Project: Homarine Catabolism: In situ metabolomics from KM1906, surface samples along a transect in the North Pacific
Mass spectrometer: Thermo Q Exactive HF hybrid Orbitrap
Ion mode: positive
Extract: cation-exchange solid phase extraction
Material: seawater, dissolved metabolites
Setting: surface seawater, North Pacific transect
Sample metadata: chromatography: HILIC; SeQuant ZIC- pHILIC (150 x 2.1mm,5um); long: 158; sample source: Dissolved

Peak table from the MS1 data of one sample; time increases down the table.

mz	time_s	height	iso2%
375.140	745	5.0e4	-
460.125	745	3.6e4	-
250.051	745	3.4e4	-
495.116	745	3.4e4	-
439.108	745	1.9e4	-
459.095	745	1.8e4	-
545.111	746	4.5e4	-
418.160	746	4.4e4	-
477.106	746	3.7e4	-
417.126	746	3.1e4	-
455.086	746	3.0e4	-
189.060	746	2.9e4	-
97.065	746	1.9e4	-
435.106	746	1.9e4	-
521.058	746	1.7e4	-
396.396	746	1.6e4	-
392.117	747	2.3e4	-
146.093	747	1.9e4	-
170.154	747	1.7e4	-
92.071	748	3.0e4	-
117.139	748	1.7e4	-
730.300	749	4.2e4	-
482.108	749	1.9e4	-
747.269	749	1.7e4	-
106.053	749	1.5e4	-
400.222	750	6.4e4	-
588.234	750	6.1e4	-
398.125	750	4.8e4	-
462.124	750	3.5e4	-
815.285	750	2.8e4	-
649.109	750	2.2e4	-
370.184	750	1.7e4	-
726.348	750	3.6e4	-
337.154	750	3.4e4	-
161.129	750	2.0e4	-
420.333	750	1.9e4	-
117.066	750	1.7e4	-
415.102	750	1.6e4	-
413.052	750	1.5e4	-
455.124	751	2.3e4	-
537.146	751	2.1e4	-
112.096	751	1.9e4	-
176.078	751	1.6e4	-
89.042	752	2.8e4	-
141.074	752	2.6e4	-
181.012	752	2.1e4	-
543.163	753	6.7e4	-
227.082	753	3.1e4	-
198.149	753	1.9e4	-
235.081	753	1.9e4	-
515.163	755	3.9e4	-
176.067	755	2.5e4	-
360.181	755	1.7e4	-
260.056	756	3.4e4	-
204.979	756	2.1e4	-
520.177	756	2.0e4	-
135.067	756	1.7e4	-
627.146	756	1.6e4	-
311.057	757	7.6e4	-
226.048	757	4.8e4	-
224.015	757	4.7e4	-
96.056	757	4.5e4	-
120.056	757	3.9e4	-
85.052	757	3.3e4	-
159.023	757	1.9e4	-
66.035	757	1.8e4	-
362.971	757	1.7e4	-
368.049	757	1.6e4	-
542.159	757	1.6e4	-
333.039	758	5.8e4	-
264.007	758	5.8e4	-
549.170	758	4.2e4	-
294.971	758	3.9e4	-
242.025	758	2.8e4	-
69.046	758	2.6e4	-
346.067	758	2.4e4	-
182.997	758	2.1e4	-
248.030	758	2.0e4	-
544.214	758	1.9e4	-
444.963	758	1.7e4	-
116.053	758	1.7e4	-
144.081	758	1.5e4	-
243.060	759	6.2e4	-
265.041	759	4.7e4	-
571.152	759	4.3e4	-
355.021	759	2.7e4	-
329.979	759	2.5e4	-
122.072	759	1.9e4	-
208.050	759	1.9e4	-
220.043	759	1.8e4	-
246.995	759	1.7e4	-
97.051	759	1.7e4	-
140.144	759	1.5e4	-
202.033	760	4.5e4	-
236.040	760	2.2e4	-
328.945	760	1.7e4	-
383.010	761	2.4e4	-
261.144	761	1.8e4	-
361.029	762	2.6e4	-
222.981	762	1.9e4	-
227.351	762	1.6e4	-
252.004	762	1.5e4	-
232.969	763	2.2e4	-
107.061	763	1.7e4	-
159.066	763	1.6e4	-
73.040	763	1.5e4	-
172.025	764	3.6e4	-
258.021	765	3.2e4	-
246.099	765	1.6e4	-
190.057	765	4.3e4	-
278.969	765	3.9e4	-
273.986	765	2.8e4	-
215.989	765	2.8e4	-
254.951	765	2.0e4	-
280.004	765	2.0e4	-
411.001	765	1.8e4	-
237.970	765	1.5e4	-
293.031	766	2.8e4	-
218.991	766	1.9e4	-
512.945	766	1.7e4	-
197.009	767	2.0e4	-
344.941	768	1.6e4	-
93.045	769	2.0e4	-
227.356	769	1.7e4	-
184.920	769	1.7e4	-
212.056	769	1.6e4	-
120.973	770	4.9e4	-
78.956	770	4.3e4	-
353.936	770	1.9e4	-
375.888	770	1.6e4	-
136.950	771	4.3e4	-
318.899	771	1.6e4	-
143.011	772	1.8e4	-
262.901	772	1.6e4	-
212.033	772	1.5e4	-
316.955	773	2.1e4	-
416.848	773	1.8e4	-
240.919	774	6.3e4	-
268.894	774	5.3e4	-
378.863	775	3.2e4	-
338.871	775	2.7e4	-
300.977	775	2.5e4	-
322.868	775	2.1e4	-
278.996	775	2.1e4	-
382.131	775	1.7e4	-
250.892	775	1.7e4	-
188.128	775	1.6e4	-
274.911	776	4.3e4	-
280.900	776	2.9e4	-
298.910	776	2.5e4	-
380.859	776	2.0e4	-
76.076	776	1.6e4	-
318.028	776	1.6e4	-
96.958	777	8.6e4	-
300.885	777	7.5e4	-
279.903	777	2.9e4	-
314.887	777	2.2e4	-
299.943	777	2.2e4	-
358.202	777	1.8e4	-
203.956	778	8.2e4	-
353.906	778	1.9e4	-
134.064	778	1.9e4	-
452.882	779	3.6e4	-
155.107	780	2.0e4	-
171.960	780	1.8e4	-
82.015	780	1.6e4	-
258.917	780	1.7e4	-
478.866	781	4.3e4	-
304.937	781	2.0e4	-
236.909	781	1.5e4	-
308.886	781	1.5e4	-
166.050	782	1.7e4	-
382.877	783	5.2e4	-
274.894	783	3.0e4	-
356.881	784	6.1e4	30
479.864	784	2.2e4	-
163.033	784	1.8e4	-
212.936	784	1.8e4	-
296.919	785	2.5e4	-
202.934	785	2.2e4	-
323.910	785	1.5e4	-
480.860	786	1.6e4	-
186.944	787	5.7e4	-
60.058	787	3.6e4	-
178.123	789	1.7e4	-
164.930	790	7.6e4	-
136.950	791	4.7e4	-
116.127	791	1.7e4	-
178.993	791	1.7e4	-
202.180	791	1.6e4	-
298.903	794	2.5e4	-
276.921	794	1.5e4	-
151.112	796	1.7e4	-
186.912	797	2.8e4	-
191.988	797	2.6e4	-
456.884	797	2.1e4	-
113.071	797	1.8e4	-
358.202	797	1.7e4	-
110.061	797	1.6e4	-
218.896	797	1.6e4	-
195.122	801	1.7e4	-
77.039	804	3.1e4	-
152.128	804	1.6e4	-
242.908	805	3.4e4	-
241.004	805	1.7e4	-
244.947	806	1.8e4	-
322.911	807	6.4e4	-
304.900	807	3.0e4	-
124.041	808	2.9e4	-
100.040	808	1.9e4	-
179.011	808	1.7e4	-
129.957	809	2.6e4	-
392.961	809	1.9e4	-
200.983	811	4.9e4	-
222.965	811	4.5e4	-
402.885	812	3.0e4	-
244.933	812	2.2e4	-
475.894	812	1.8e4	-
381.881	813	1.5e4	-
226.937	814	1.9e4	-
60.058	815	3.3e4	-
218.009	815	2.0e4	-
85.052	816	8.3e4	-
120.056	816	6.9e4	-
69.046	816	5.9e4	-
86.097	816	3.7e4	-
144.081	816	2.4e4	-
148.112	816	1.9e4	-
84.082	816	1.9e4	-
128.144	816	1.8e4	-
261.144	816	1.6e4	-
96.045	817	7.6e4	-
97.040	817	7.0e4	-
123.056	817	4.6e4	-
84.056	817	3.5e4	-
70.041	817	3.5e4	-
397.916	817	3.0e4	-
106.066	817	2.5e4	-
135.067	817	2.1e4	-
73.040	817	2.0e4	-
227.358	817	1.9e4	-
313.984	817	1.8e4	-
178.123	817	1.7e4	-
230.175	817	1.6e4	-
130.061	817	1.5e4	-
469.939	818	3.3e4	-
398.914	818	1.9e4	-
277.099	818	1.8e4	-
111.081	818	1.5e4	-
112.087	819	1.8e4	-
212.936	819	1.6e4	-
102.034	819	1.6e4	-
107.061	820	2.6e4	-
122.060	820	2.2e4	-
482.837	820	2.1e4	-
84.058	820	2.0e4	-
99.067	820	1.6e4	-
440.907	820	1.5e4	-
334.090	822	1.9e4	-
88.088	823	2.0e4	-
288.290	823	1.6e4	-
506.853	824	1.6e4	-
209.154	824	1.6e4	-
125.082	824	1.5e4	-
110.061	824	1.5e4	-
344.893	825	2.1e4	-
128.107	825	1.9e4	-
374.904	825	1.9e4	-
142.997	825	1.8e4	-
128.082	826	1.7e4	-
473.898	826	1.6e4	-
474.894	827	5.9e4	-
457.880	827	2.2e4	-
198.950	827	2.0e4	-
333.056	827	1.8e4	-
370.983	827	1.6e4	-
115.051	827	1.6e4	-
136.950	828	4.8e4	-
208.935	828	1.9e4	-
122.072	828	1.8e4	-
155.118	828	1.7e4	-
399.892	829	4.7e4	-
422.870	829	4.4e4	-
321.914	829	2.4e4	-
217.951	829	2.0e4	-
127.087	829	1.7e4	-
340.349	830	1.9e4	-
89.060	830	1.6e4	-
130.061	830	1.6e4	-
124.042	831	2.7e4	-
353.936	831	1.5e4	-
218.985	832	2.2e4	-
552.872	832	2.1e4	-
239.128	832	1.6e4	-
109.077	832	1.6e4	-
162.985	832	1.5e4	-
357.099	833	1.8e4	-
304.249	833	1.7e4	-
117.139	833	1.7e4	-
252.046	833	1.6e4	-
105.034	833	1.6e4	-
383.877	834	2.2e4	-
315.301	834	1.7e4	-
159.066	834	1.6e4	-
278.996	834	1.5e4	-
230.248	835	2.0e4	-
313.984	835	2.0e4	-
284.295	835	1.6e4	-
77.040	836	4.1e4	-
375.938	837	3.0e4	-
420.930	839	1.6e4	-
318.028	839	1.5e4	-
309.974	840	4.3e4	-
194.988	840	2.2e4	-
642.876	840	1.8e4	-
66.035	840	1.6e4	-
102.067	841	2.0e4	-
414.930	841	2.0e4	-
305.990	841	1.6e4	-
321.968	842	3.6e4	-
318.939	842	3.6e4	-
362.994	842	2.0e4	-
448.959	842	1.6e4	-
398.914	842	1.6e4	-
470.941	843	6.4e4	-
308.940	843	5.5e4	-
270.041	843	5.0e4	-
524.905	843	2.9e4	-
465.986	843	2.2e4	-
602.882	843	2.0e4	-
135.067	843	1.7e4	-
366.925	843	1.6e4	-
176.962	843	1.5e4	-
143.107	843	1.5e4	-
286.958	843	4.9e4	-
262.939	843	3.2e4	-
364.935	843	2.6e4	-
284.921	843	2.3e4	-
542.915	843	2.3e4	-
362.929	843	1.6e4	-
387.939	844	4.0e4	-
348.050	844	1.9e4	-
364.028	845	4.9e4	-
92.071	845	1.8e4	-
391.961	846	6.2e4	-
77.039	846	3.1e4	-
159.158	846	1.6e4	-
416.862	846	1.5e4	-
351.938	847	2.1e4	-
390.965	847	1.7e4	-
195.122	847	1.7e4	-
473.898	847	1.6e4	-
97.065	850	1.9e4	-
208.127	850	1.6e4	-
227.363	852	1.7e4	-
77.039	853	2.9e4	-
358.202	853	1.7e4	-
127.087	853	1.7e4	-
374.904	854	1.8e4	-
112.095	854	1.6e4	-
124.042	855	3.1e4	-
395.920	855	3.1e4	-
196.941	855	3.0e4	-
230.917	855	1.8e4	-
232.985	855	1.7e4	-
231.951	856	1.6e4	-
134.967	857	6.5e4	-
520.838	857	1.7e4	-
315.301	857	1.6e4	-
156.949	858	6.4e4	-
238.889	858	2.5e4	-
338.886	858	2.0e4	-
180.895	859	4.3e4	-
184.949	859	3.0e4	-
222.912	859	1.7e4	-
204.913	860	8.6e4	-
498.856	860	3.5e4	-
223.946	860	3.1e4	-
378.905	860	2.9e4	-
276.898	860	2.4e4	-
270.885	860	2.2e4	-
356.990	860	1.8e4	-
442.861	860	1.6e4	-
191.128	860	1.5e4	-
224.979	861	5.3e4	-
420.878	861	3.7e4	-
300.929	861	2.8e4	-
342.901	861	2.8e4	-
198.896	861	2.2e4	-
540.828	861	1.6e4	-
576.833	861	1.5e4	-
493.900	861	1.5e4	-
239.923	862	4.8e4	-
306.852	862	3.1e4	-
166.917	862	2.3e4	-
205.947	862	2.1e4	-
140.127	862	2.0e4	-
198.944	862	1.9e4	-
240.957	863	6.3e4	-
216.160	863	1.5e4	-
